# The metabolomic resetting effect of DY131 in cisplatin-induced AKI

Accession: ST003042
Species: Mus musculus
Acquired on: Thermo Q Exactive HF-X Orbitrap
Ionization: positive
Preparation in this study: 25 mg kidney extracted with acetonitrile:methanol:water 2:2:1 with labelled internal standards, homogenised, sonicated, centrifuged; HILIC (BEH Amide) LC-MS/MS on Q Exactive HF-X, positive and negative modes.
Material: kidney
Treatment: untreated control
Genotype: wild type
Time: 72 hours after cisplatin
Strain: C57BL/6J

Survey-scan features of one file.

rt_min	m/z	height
0.43	255.1	1.1e6
0.43	323.1	6.7e5
0.43	243.1	4.3e5
0.48	134.1	2.5e6
0.51	663.4	4.1e6
0.51	812.7	2.5e6
0.51	795.6	2.0e6
0.51	197.1	1.9e6
0.51	536.2	9.0e5
0.51	680.5	6.8e5
0.51	610.2	6.7e5
0.52	730.5	1.6e6
0.52	433.3	1.2e6
0.52	706.5	1.1e6
0.52	682.5	1.1e6
0.52	658.5	9.1e5
0.52	313.3	6.5e5
0.52	337.3	6.4e5
0.52	684.6	5.7e5
0.52	371.1	4.8e5
0.52	355.1	3.7e5
0.54	429.4	1.7e6
0.54	446.4	1.2e6
0.54	430.4	1.1e6
0.54	408.3	9.6e5
0.55	369.3	7.6e6
0.57	282.3	5.9e6
0.57	536.5	4.7e6
0.57	338.3	4.4e6
0.57	520.5	3.5e6
0.57	519.5	3.2e6
0.57	538.5	2.2e6
0.57	376.3	1.9e6
0.57	485.3	1.1e6
0.57	628.6	9.7e5
0.57	646.6	9.7e5
0.57	262.3	9.1e5
0.57	648.6	6.5e5
0.57	630.6	6.4e5
0.57	264.3	3.9e5
0.58	144.1	2.5e7
0.58	280.3	2.3e6
0.58	172.1	1.5e6
0.58	256.3	9.1e5
0.58	109.1	6.5e5
0.58	170.1	5.1e5
0.58	188.1	5.0e5
0.58	352.3	4.9e5
0.58	130.1	4.6e5
0.58	263.2	3.8e5
0.58	372.3	3.7e5
0.60	296.3	5.9e6
0.60	294.2	1.3e6
0.60	279.2	8.8e5
0.60	118.1	5.2e5
0.60	91.1	4.2e5
0.61	146.1	1.2e7
0.61	180.1	6.0e6
0.61	337.3	4.7e6
0.61	386.3	4.4e6
0.61	120.1	3.0e6
0.61	339.3	2.7e6
0.61	164.1	1.6e6
0.61	361.3	1.4e6
0.61	228.2	1.4e6
0.61	86.1	1.4e6
0.61	245.2	1.3e6
0.61	363.3	5.9e5
0.61	259.2	4.4e5
0.61	860.6	3.8e5
0.61	312.3	3.7e5
0.63	288.3	4.8e6
0.63	344.3	2.7e6
0.63	132.1	2.4e6
0.63	854.6	2.1e6
0.63	316.3	2.0e6
0.63	102.1	1.7e6
0.63	603.5	1.4e6
0.63	203.1	9.8e5
0.63	196.1	7.3e5
0.63	169.1	6.1e5
0.63	208.2	5.6e5
0.63	237.1	5.2e5
0.63	217.2	4.2e5
0.64	792.6	6.3e7
0.64	818.6	1.3e7
0.64	834.6	1.3e7
0.64	832.6	8.4e6
0.64	816.6	8.0e6
0.64	830.6	6.6e6
0.64	790.6	4.7e6
0.64	766.6	2.6e6
0.64	774.5	1.8e6
0.64	184.1	1.3e6
0.64	858.6	5.6e5
0.64	74.1	5.3e5
0.66	806.6	1.0e8
0.66	782.6	3.6e7
0.66	810.6	1.4e7
0.66	780.5	3.5e6
0.66	804.5	2.7e6
0.66	764.6	2.6e6
0.66	778.6	1.9e6
0.66	748.5	1.6e6
0.66	772.5	9.6e5
0.66	725.5	4.8e5
0.67	786.6	4.2e6
0.69	114.1	5.3e5
0.75	385.3	5.2e5
0.78	196.1	5.6e5
0.79	122.1	2.1e6
0.79	169.1	5.0e5
0.79	189.1	5.0e5
0.81	104.1	3.8e6
0.81	128.1	2.1e6
0.84	145.0	1.4e6
0.84	173.1	5.3e5
0.85	134.1	1.7e6
0.85	233.1	4.2e5
0.85	116.1	3.9e5
0.87	90.1	2.5e6
0.87	175.1	7.0e5
0.91	804.5	4.2e5
0.93	100.1	6.6e5
0.94	108.1	6.1e6
0.94	125.1	2.2e6
0.96	134.1	4.9e6
0.96	316.3	8.0e5
0.99	288.3	2.7e6
0.99	96.0	5.4e5
1.00	134.1	7.2e6
1.00	788.6	1.2e6
1.00	97.0	4.0e5
1.02	123.1	6.8e8
1.02	758.6	1.5e7
1.02	760.6	8.1e6
1.02	164.1	5.1e6
1.02	119.1	2.9e6
1.02	80.0	1.1e6
1.02	274.3	6.5e5
1.03	120.1	2.7e6
1.03	577.5	1.8e6
1.03	814.6	1.3e6
1.03	80.1	1.3e6
1.03	744.6	5.5e5
1.05	818.6	5.5e6
1.05	734.6	4.4e6
1.05	816.6	3.5e6
1.05	854.6	8.8e5
1.05	182.1	6.2e5
1.05	161.1	6.1e5
1.06	130.1	2.2e6
1.06	732.6	1.1e6
1.06	246.2	9.0e5
1.06	87.1	7.7e5
1.06	749.5	6.5e5
1.06	750.5	5.2e5
1.08	792.6	2.7e7
1.08	810.6	6.3e6
1.08	834.6	6.3e6
1.08	832.6	4.5e6
1.08	830.6	3.2e6
1.08	790.6	1.9e6
1.08	774.5	1.4e6
1.08	772.5	6.6e5
1.08	344.3	6.2e5
1.09	114.1	2.0e6
1.12	837.6	4.9e5
1.15	86.1	9.7e5
1.27	112.1	3.5e5
1.33	110.1	4.8e5
1.35	147.1	1.0e6
1.36	111.1	6.8e6
1.36	724.5	9.1e5
1.36	791.6	6.3e5
1.38	780.5	1.5e6
1.39	282.3	1.4e6
1.39	300.3	1.3e6
1.42	153.1	2.4e6
1.42	748.5	1.1e6
1.42	101.1	4.5e5
1.44	280.3	7.4e5
1.44	298.3	6.5e5
1.50	161.1	1.1e6
1.50	144.1	5.3e5
1.53	250.1	4.8e6
1.56	298.1	3.6e6
1.58	136.1	1.3e6
1.62	130.1	9.6e5
1.62	781.6	4.6e5
1.65	87.1	6.9e5
1.76	804.5	7.0e5
1.76	147.0	5.9e5
1.76	795.6	5.2e5
1.79	812.6	9.3e5
1.79	791.6	5.1e5
1.83	770.6	3.6e5
1.85	725.5	4.1e5
1.88	246.2	8.6e5
1.91	756.6	7.6e5
